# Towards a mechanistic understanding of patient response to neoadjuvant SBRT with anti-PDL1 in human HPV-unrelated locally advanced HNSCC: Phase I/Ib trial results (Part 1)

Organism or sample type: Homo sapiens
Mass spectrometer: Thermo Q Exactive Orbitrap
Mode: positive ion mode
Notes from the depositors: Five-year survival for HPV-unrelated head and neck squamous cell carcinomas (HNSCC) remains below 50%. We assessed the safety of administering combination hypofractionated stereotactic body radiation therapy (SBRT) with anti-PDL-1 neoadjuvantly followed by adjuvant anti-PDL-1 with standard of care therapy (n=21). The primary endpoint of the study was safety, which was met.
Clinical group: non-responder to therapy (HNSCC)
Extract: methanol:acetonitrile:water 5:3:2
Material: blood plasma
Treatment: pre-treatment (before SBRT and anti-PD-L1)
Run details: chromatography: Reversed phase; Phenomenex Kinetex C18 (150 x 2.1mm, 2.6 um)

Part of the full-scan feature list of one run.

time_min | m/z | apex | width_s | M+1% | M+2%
2.35 | 831.569 | 7.1e3 | 3 | - | -
2.35 | 254.248 | 6.5e3 | 2 | - | -
2.36 | 279.159 | 8.9e4 | 2 | 20 | -
2.36 | 149.023 | 8.4e4 | 2 | - | -
2.36 | 326.378 | 2.2e4 | 3 | - | -
2.36 | 190.050 | 1.5e4 | 4 | - | -
2.36 | 801.618 | 7.2e3 | 4 | - | -
2.36 | 832.581 | 6.6e3 | 4 | - | -
2.37 | 284.331 | 1.5e4 | 3 | - | -
2.37 | 194.140 | 8.7e3 | 4 | - | -
2.37 | 96.922 | 6.9e3 | 3 | - | -
2.38 | 325.227 | 5.2e4 | 3 | 22 | -
2.39 | 163.117 | 4.5e4 | 2 | - | -
2.39 | 299.062 | 9.4e3 | 8 | - | -
2.39 | 113.060 | 6.2e4 | 5 | - | -
2.39 | 83.082 | 1.4e4 | 8 | - | -
2.39 | 103.087 | 1.3e4 | 9 | - | -
2.39 | 122.060 | 1.3e4 | 9 | - | -
2.39 | 215.128 | 1.1e4 | 4 | - | -
2.39 | 116.053 | 9.8e3 | 3 | - | -
2.39 | 79.042 | 8.7e3 | 10 | - | -
2.39 | 182.081 | 8.3e3 | 6 | - | -
2.39 | 127.106 | 8.3e3 | 3 | - | -
2.39 | 227.104 | 8.1e3 | 2 | - | -
2.39 | 315.093 | 8.0e3 | 5 | - | -
2.39 | 70.030 | 7.9e3 | 3 | - | -
2.39 | 189.077 | 7.4e3 | 3 | - | -
2.39 | 227.154 | 6.7e3 | 4 | - | -
2.39 | 167.082 | 6.6e3 | 3 | - | -
2.40 | 192.124 | 9.6e3 | 6 | - | -
2.41 | 81.018 | 8.8e3 | 7 | - | -
2.41 | 89.060 | 7.4e3 | 5 | - | -
2.41 | 168.065 | 1.1e4 | 17 | - | -
2.41 | 140.127 | 6.7e3 | 4 | - | -
2.42 | 125.071 | 1.5e5 | 12 | - | -
2.42 | 595.135 | 9.9e3 | 9 | - | -
2.42 | 356.070 | 9.5e3 | 10 | - | -
2.43 | 85.048 | 1.5e4 | 11 | - | -
2.43 | 142.050 | 1.2e4 | 24 | - | -
2.43 | 86.072 | 9.7e3 | 7 | - | -
